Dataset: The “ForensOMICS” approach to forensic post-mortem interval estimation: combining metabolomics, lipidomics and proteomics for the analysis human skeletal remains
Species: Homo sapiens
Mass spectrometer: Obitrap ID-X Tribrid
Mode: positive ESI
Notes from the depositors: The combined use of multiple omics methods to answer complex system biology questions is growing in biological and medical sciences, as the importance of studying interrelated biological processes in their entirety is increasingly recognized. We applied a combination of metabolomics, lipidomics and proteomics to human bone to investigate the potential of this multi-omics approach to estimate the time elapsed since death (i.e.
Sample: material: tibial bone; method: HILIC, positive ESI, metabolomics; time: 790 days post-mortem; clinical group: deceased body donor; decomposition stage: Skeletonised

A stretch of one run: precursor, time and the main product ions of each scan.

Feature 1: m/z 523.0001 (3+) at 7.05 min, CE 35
133.0853 , 100
144.9788 , 16
147.3447 , 20
147.3531 , 29
147.3621 , 31
147.3717 , 17
147.3796 , 16
173.4580 , 16
177.1113 , 34
182.0381 , 15
199.9577 , 17
221.1375 , 21
222.4475 , 15
231.5272 , 18
243.1500 , 20
271.2578 , 16
279.1012 , 16
386.3352 , 16
392.9958 , 15
668.9634 , 18
1157.7117 , 19
1367.0265 , 20

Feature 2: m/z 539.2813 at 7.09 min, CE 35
87.0437 , 53
89.0592 , 100
115.9334 , 38
133.0854 , 58
137.9713 , 34
198.1904 , 34
330.8433 , 89

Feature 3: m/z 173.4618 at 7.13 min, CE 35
57.7835 , 61
59.1971 , 63
63.9499 , 56
65.7904 , 47
69.8420 , 57
71.1070 , 53
75.4605 , 48
81.4631 , 50
85.9515 , 58
89.4977 , 53
89.9081 , 50
111.7126 , 53
167.7423 , 68
173.4641 , 100

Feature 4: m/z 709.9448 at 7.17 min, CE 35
87.0440 , 23
89.0598 , 100
124.1150 , 12
133.0862 , 70
142.9597 , 13
151.9231 , 11
177.1125 , 32
221.1389 , 20
251.7150 , 13
256.7766 , 13
261.7715 , 13
266.2507 , 12
440.2079 , 15
495.2688 , 13
552.3320 , 15
608.3948 , 16
664.4588 , 36

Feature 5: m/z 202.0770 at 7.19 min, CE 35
52.9887 , 3
64.9961 , 2
71.0723 , 3
102.0911 , 3
121.8722 , 3
129.0276 , 3
132.9662 , 3
135.9555 , 3
202.0768 , 100

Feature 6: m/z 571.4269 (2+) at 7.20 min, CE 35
109.3879 , 9
116.2150 , 11
133.0852 , 45
134.0884 , 14
135.2222 , 12
141.3690 , 9
173.4569 , 100
173.4662 , 61
177.1116 , 20
202.7675 , 13
205.3696 , 13
233.4001 , 13
372.1796 , 14
435.8299 , 15
498.2405 , 13
873.4246 , 15
885.2158 , 15

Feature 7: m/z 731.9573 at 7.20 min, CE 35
87.0440 , 33
89.0598 , 100
117.0914 , 10
133.0861 , 48
177.1125 , 38
188.0801 , 11
199.1254 , 13
200.0708 , 13
221.1389 , 19
615.8742 , 13

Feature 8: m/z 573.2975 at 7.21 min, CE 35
89.0592 , 27
107.8901 , 21
123.8333 , 22
254.8285 , 20
256.1283 , 100
327.1641 , 74
342.8911 , 23
366.1779 , 22
384.1877 , 69
384.3203 , 20
455.2231 , 31
520.9779 , 20
556.2716 , 28

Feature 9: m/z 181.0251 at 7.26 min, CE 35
62.9287 , 23
69.0700 , 5
69.0721 , 5
79.9551 , 8
91.8874 , 4
97.9658 , 6
104.9501 , 9
116.9714 , 7
121.9767 , 7
122.9608 , 26
130.0195 , 5
139.9874 , 100
140.9905 , 5
163.0033 , 9
170.8445 , 5
181.0249 , 12

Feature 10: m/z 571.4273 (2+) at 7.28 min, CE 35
108.0667 , 17
110.0974 , 20
113.0082 , 17
120.4038 , 18
132.2668 , 21
133.0853 , 84
137.5650 , 22
152.9155 , 23
160.3114 , 24
167.2219 , 22
173.4563 , 75
173.4654 , 100
177.1115 , 35
191.1156 , 22
203.0846 , 25
473.1635 , 29
541.2184 , 28
841.1445 , 32

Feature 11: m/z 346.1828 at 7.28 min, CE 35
60.0553 , 100
71.1009 , 6
75.0256 , 8
93.0362 , 14
116.0521 , 5
117.0727 , 13
125.0838 , 6
178.9996 , 6
224.9449 , 6
304.2301 , 17

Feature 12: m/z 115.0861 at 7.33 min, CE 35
70.0648 , 69
70.1038 , 50
72.0805 , 67
94.0851 , 59
115.0862 , 100

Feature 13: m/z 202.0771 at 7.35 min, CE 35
67.0881 , 3
72.0802 , 5
102.0907 , 6
202.0768 , 100

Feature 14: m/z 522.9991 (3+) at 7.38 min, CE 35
133.0851 , 45
141.1656 , 10
153.4097 , 9
153.4171 , 9
159.4690 , 9
159.7277 , 8
170.9391 , 11
173.4601 , 100
177.1117 , 17
199.1249 , 13
221.1373 , 15
249.4042 , 13
330.7659 , 12
370.8792 , 14
1063.1184 , 13
1320.5236 , 14
1518.7417 , 13

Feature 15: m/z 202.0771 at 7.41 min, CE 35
95.1289 , 3
130.8567 , 4
202.0769 , 100

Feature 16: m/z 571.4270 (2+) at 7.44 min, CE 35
117.0902 , 6
133.0851 , 32
134.9259 , 5
136.2859 , 5
165.3683 , 7
173.4616 , 100
177.1113 , 13
184.4113 , 6
200.1199 , 7
202.0105 , 7
207.6455 , 6
221.1377 , 11
223.0435 , 6
227.4455 , 7
238.2433 , 8
257.5141 , 7
294.1248 , 8
379.8927 , 8
391.0751 , 9
402.6242 , 7
462.8765 , 9
522.9246 , 8

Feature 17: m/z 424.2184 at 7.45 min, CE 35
67.0442 , 36
70.0647 , 100
89.0592 , 38
133.0854 , 74
226.1174 , 71
239.1482 , 65
242.1488 , 41
360.1600 , 37

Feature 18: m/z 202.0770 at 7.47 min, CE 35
160.0313 , 3
202.0769 , 100

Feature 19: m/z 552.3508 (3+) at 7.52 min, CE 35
152.6436 , 10
156.4919 , 10
173.4580 , 100
173.4678 , 33
177.1112 , 20
178.9535 , 11
195.0861 , 12
210.8997 , 12
215.6006 , 12
405.8505 , 14
535.4568 , 19
680.8854 , 15

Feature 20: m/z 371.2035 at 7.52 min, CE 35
70.0649 , 37
79.0019 , 20
89.0592 , 22
96.9892 , 18
98.0595 , 56
119.0772 , 19
205.1175 , 21
368.0656 , 22
371.2032 , 100

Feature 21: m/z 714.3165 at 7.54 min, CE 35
86.9653 , 9
87.0444 , 10
89.0599 , 22
103.0915 , 9
133.0856 , 18
136.0761 , 100
137.0795 , 28
165.0736 , 9
204.1361 , 10
223.1084 , 18
224.1128 , 12
225.1250 , 12
312.1561 , 10
318.7713 , 10
403.1732 , 11
430.2153 , 13
448.2294 , 18
453.2913 , 9
476.2232 , 13
518.4504 , 10
533.2458 , 27
622.2225 , 9

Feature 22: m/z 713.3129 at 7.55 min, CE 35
136.0760 , 100
182.0817 , 8
193.0977 , 6
197.1291 , 5
205.0976 , 6
221.0924 , 4
223.1086 , 19
225.1242 , 6
239.1036 , 9
312.1573 , 7
402.1683 , 11
429.2154 , 10
447.2264 , 10
457.2110 , 13
475.2212 , 12
489.2003 , 5
532.2427 , 24

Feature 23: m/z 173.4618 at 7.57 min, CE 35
69.0331 , 39
76.9875 , 30
86.0595 , 100
113.0704 , 65

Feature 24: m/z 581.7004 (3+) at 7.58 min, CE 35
143.0384 , 11
147.3293 , 11
159.5405 , 11
171.8847 , 12
173.4601 , 100
173.4704 , 14
177.1111 , 12
193.2175 , 12
196.2101 , 12
291.8036 , 14
385.4192 , 15
393.9327 , 15
537.5339 , 22
825.7874 , 16
1198.3232 , 19

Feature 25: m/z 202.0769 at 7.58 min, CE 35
86.0962 , 6
111.9870 , 3
119.9875 , 4
199.9077 , 3
202.0770 , 100

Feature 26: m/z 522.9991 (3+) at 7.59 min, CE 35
133.0852 , 62
173.4547 , 38
173.4641 , 100
177.1113 , 14
228.3616 , 11
232.0306 , 10
314.5257 , 12
388.3001 , 13
438.4069 , 14
508.3313 , 12
723.4341 , 13
807.9532 , 13
1112.4459 , 18
1527.1594 , 15

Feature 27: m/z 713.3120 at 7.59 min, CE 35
87.0439 , 15
89.0598 , 43
133.0862 , 32
136.0761 , 100
137.0794 , 42
156.8764 , 11
189.1126 , 11
206.8555 , 13
221.1403 , 14
277.8423 , 12
534.2469 , 18
634.8639 , 13

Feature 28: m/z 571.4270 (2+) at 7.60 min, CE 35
115.9643 , 11
124.8467 , 14
124.8656 , 15
126.6022 , 14
131.8318 , 14
133.0851 , 67
136.5578 , 14
154.3544 , 17
170.7948 , 17
173.4557 , 63
173.4652 , 100
177.1117 , 41
185.7865 , 18
187.1352 , 16
200.7529 , 19
266.9260 , 19
441.3910 , 24
452.1893 , 20
800.0822 , 20

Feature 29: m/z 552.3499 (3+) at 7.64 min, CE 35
139.9926 , 44
147.3398 , 50
147.3487 , 69
147.3580 , 99
147.3668 , 88
147.3746 , 43
147.3847 , 52
154.4073 , 43
173.4632 , 82
177.1120 , 100
263.2487 , 48
292.4924 , 48
302.8632 , 51
308.5785 , 53
394.5298 , 60
425.2504 , 56
486.2163 , 66
524.7584 , 50
535.4550 , 78
759.2179 , 52
762.9414 , 68
1016.9644 , 57

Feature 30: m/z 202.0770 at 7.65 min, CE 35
55.0152 , 3
61.0250 , 3
102.0908 , 5
202.0769 , 100

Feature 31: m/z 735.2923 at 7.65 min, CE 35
89.0593 , 25
157.1859 , 16
171.8051 , 16
179.1282 , 17
463.5126 , 19
572.2297 , 39
653.0163 , 21
735.2949 , 100

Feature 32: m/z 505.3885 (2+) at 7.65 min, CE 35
99.8826 , 7
102.9965 , 7
108.7452 , 8
109.4470 , 7
115.3613 , 7
121.4848 , 8
130.9309 , 9
133.0854 , 39
143.5445 , 10
145.9416 , 11
150.7075 , 10
167.6983 , 11
173.4589 , 100
177.1111 , 19
230.5430 , 13
259.9056 , 13
355.3474 , 13
373.2007 , 13
375.1112 , 14
390.1064 , 13
598.2729 , 13
624.7690 , 15

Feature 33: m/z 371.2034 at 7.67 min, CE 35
82.0983 , 81
89.0593 , 100
105.0225 , 70
147.8587 , 84
161.1766 , 76
355.2255 , 88

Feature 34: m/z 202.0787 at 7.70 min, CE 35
52.0091 , 3
127.8601 , 4
134.0620 , 3
189.1707 , 4
202.0769 , 100

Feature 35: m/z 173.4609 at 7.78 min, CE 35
60.0551 , 76
86.0597 , 100
113.0706 , 84
125.9018 , 76
143.0760 , 72

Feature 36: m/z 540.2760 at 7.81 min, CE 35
89.0593 , 72
89.9556 , 46
92.9260 , 45
133.0854 , 82
199.0704 , 99
242.1115 , 53
244.8768 , 49
270.1073 , 100
272.2196 , 48
296.1232 , 75
327.2003 , 76
363.7577 , 61
369.1783 , 58
452.2123 , 100

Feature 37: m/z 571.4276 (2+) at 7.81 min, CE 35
111.7932 , 22
125.8186 , 30
130.5526 , 27
131.6460 , 27
133.0854 , 95
136.7978 , 28
145.0992 , 28
173.4565 , 100
173.4657 , 94
177.1117 , 59
180.7824 , 35
207.0748 , 35
207.6372 , 35
218.6261 , 40
220.0476 , 45
264.8090 , 41
294.5877 , 37
303.7211 , 39
418.7812 , 44
498.2933 , 51

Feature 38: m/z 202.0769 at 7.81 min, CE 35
58.9679 , 3
99.9524 , 3
102.0909 , 4
165.1073 , 3
202.0769 , 100

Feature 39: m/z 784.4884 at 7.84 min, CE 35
88.0330 , 36
89.0592 , 99
125.8532 , 36
133.0853 , 100
138.8415 , 40
177.1115 , 68
230.0958 , 56
248.0166 , 57
327.8518 , 62
342.3393 , 70
344.8244 , 57
396.3168 , 55
573.5906 , 62
622.0418 , 59
698.1824 , 73

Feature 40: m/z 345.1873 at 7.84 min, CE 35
172.1075 , 31
209.8357 , 18
222.9752 , 17
230.8848 , 16
345.1873 , 100

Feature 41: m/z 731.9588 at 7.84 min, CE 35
87.0441 , 20
89.0599 , 100
133.0862 , 62
177.1123 , 25
223.9668 , 21
229.1451 , 22
240.7720 , 18
587.9547 , 21
659.0968 , 21
725.1052 , 22

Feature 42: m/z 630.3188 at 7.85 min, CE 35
86.8667 , 25
97.9744 , 22
98.1078 , 22
133.0852 , 30
181.9333 , 25
182.1168 , 32
256.1284 , 78
327.1641 , 50
384.1874 , 100
455.2232 , 28
478.7751 , 25
515.4000 , 24
626.3763 , 24

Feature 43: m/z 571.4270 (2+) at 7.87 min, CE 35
108.4949 , 14
108.8030 , 14
113.1022 , 20
120.1487 , 18
133.0852 , 70
133.5941 , 19
139.2198 , 19
173.4588 , 100
177.1113 , 55
274.7261 , 29
312.2534 , 25
333.8756 , 24
531.8760 , 26
564.5487 , 27
739.8210 , 28
778.6983 , 28
833.3809 , 29
905.6886 , 33

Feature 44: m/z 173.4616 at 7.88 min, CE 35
74.8158 , 52
91.0833 , 48
147.3341 , 70
147.3435 , 64
147.3528 , 89
147.3630 , 100
147.3728 , 66
173.4578 , 74
173.4645 , 58

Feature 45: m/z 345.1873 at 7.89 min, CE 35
89.0591 , 26
105.0519 , 28
240.9850 , 21
345.1869 , 100

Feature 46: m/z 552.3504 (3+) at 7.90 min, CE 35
143.6096 , 34
147.3454 , 71
147.3543 , 96
147.3638 , 49
147.3720 , 52
147.3811 , 39
147.4082 , 48
150.2006 , 34
164.0685 , 46
167.5195 , 39
173.4555 , 44
173.4633 , 100
177.1113 , 58
269.1682 , 48
402.6956 , 49
480.4675 , 49
507.4251 , 54
535.4570 , 87
989.4482 , 50
1083.3446 , 49
1086.3531 , 57
1488.5952 , 56

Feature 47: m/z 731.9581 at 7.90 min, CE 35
87.0442 , 30
89.0598 , 100
133.0857 , 50
139.1428 , 26
177.1123 , 39
240.0219 , 23
279.9511 , 20

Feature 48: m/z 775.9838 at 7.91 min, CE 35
89.0592 , 100
117.0662 , 25
122.9417 , 31
122.9836 , 26
133.0848 , 46
180.8457 , 38
187.7711 , 40
263.2975 , 40
320.9931 , 40
369.3438 , 41
375.2945 , 42
407.4629 , 43
412.4643 , 43
428.6707 , 39
570.7637 , 46

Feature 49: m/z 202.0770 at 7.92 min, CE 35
52.5302 , 3
61.6936 , 3
70.7735 , 3
74.5135 , 3
78.2076 , 3
91.6487 , 4
95.3258 , 3
118.5745 , 3
139.5560 , 3
153.5282 , 3
154.6534 , 3
162.6832 , 3
173.4558 , 6
173.4648 , 15
202.0769 , 100

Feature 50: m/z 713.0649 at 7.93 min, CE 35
89.0597 , 16
97.9574 , 9
110.9102 , 9
177.0440 , 80
179.0411 , 100
181.0379 , 21
196.1249 , 9
212.8335 , 9
221.2615 , 10
283.0514 , 44
285.0479 , 80
287.0451 , 59
336.0547 , 10
338.0517 , 40
340.0488 , 40
447.0501 , 9
584.7609 , 10

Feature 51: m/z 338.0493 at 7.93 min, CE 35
74.0101 , 88
86.0344 , 96
113.8990 , 100
268.7139 , 98
280.2935 , 97

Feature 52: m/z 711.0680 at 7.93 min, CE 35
87.0442 , 8
89.0598 , 26
133.0859 , 16
153.1388 , 9
177.0440 , 45
179.0413 , 27
282.3519 , 8
283.0511 , 79
285.0483 , 100
287.0448 , 22
336.0549 , 22
338.0515 , 36
340.0493 , 13
346.3349 , 9
369.8778 , 8
382.2952 , 8
483.7458 , 8
657.4031 , 10
695.7407 , 9

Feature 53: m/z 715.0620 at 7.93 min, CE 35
84.1148 , 10
96.9860 , 8
97.8638 , 9
104.1270 , 10
177.0439 , 29
179.0412 , 56
181.0379 , 26
283.0514 , 18
285.0482 , 97
287.0452 , 100
289.0410 , 23
338.0515 , 25
340.0478 , 22
342.0453 , 20
372.9638 , 9
453.4301 , 10
576.0172 , 10

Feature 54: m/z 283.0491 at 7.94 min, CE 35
71.0156 , 28
89.0593 , 100
103.1352 , 26
109.1124 , 34
144.1354 , 32
185.0162 , 25

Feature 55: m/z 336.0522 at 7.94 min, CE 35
74.0478 , 80
80.0270 , 76
173.9026 , 89
253.7229 , 81
298.2838 , 100

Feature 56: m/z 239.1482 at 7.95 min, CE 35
73.0281 , 58
86.0596 , 100
127.0858 , 76
143.0810 , 58
195.1209 , 57

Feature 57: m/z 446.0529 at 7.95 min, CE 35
96.0373 , 67
133.0850 , 74
135.1786 , 71
155.9795 , 78
179.0403 , 100
193.0421 , 81

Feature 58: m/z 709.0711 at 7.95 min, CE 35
89.0595 , 31
121.8455 , 17
177.0437 , 45
283.0514 , 100
285.0483 , 72
336.0540 , 46
338.0511 , 35
485.9577 , 18

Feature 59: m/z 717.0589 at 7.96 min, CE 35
86.8668 , 18
122.0981 , 15
137.0950 , 17
177.0443 , 18
179.0409 , 43
192.0908 , 19
221.0003 , 20
272.2684 , 19
285.0485 , 60
287.0453 , 100
289.0414 , 39
340.0486 , 27
426.2321 , 19
433.9160 , 17
514.7310 , 27
616.8745 , 17
683.8073 , 18
691.6565 , 20
694.3793 , 23

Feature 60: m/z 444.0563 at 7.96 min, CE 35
68.9757 , 66
86.0959 , 100
115.0535 , 74
150.0844 , 66
181.9744 , 79
281.0154 , 66
347.0671 , 76
364.4024 , 77

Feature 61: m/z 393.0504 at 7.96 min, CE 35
65.4840 , 44
66.8956 , 42
83.6037 , 44
84.1758 , 43
111.4060 , 48
147.3390 , 41
147.3476 , 77
147.3566 , 100
147.3668 , 85
147.3760 , 74
147.3836 , 54
173.4635 , 99
186.3399 , 49
351.0123 , 54

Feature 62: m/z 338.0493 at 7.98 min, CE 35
74.0633 , 90
76.0592 , 95
97.8590 , 79
206.9553 , 100
276.0814 , 90

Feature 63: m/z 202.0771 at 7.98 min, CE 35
58.0647 , 3
58.9641 , 3
74.8726 , 4
145.1903 , 3
192.0322 , 3
202.0769 , 100
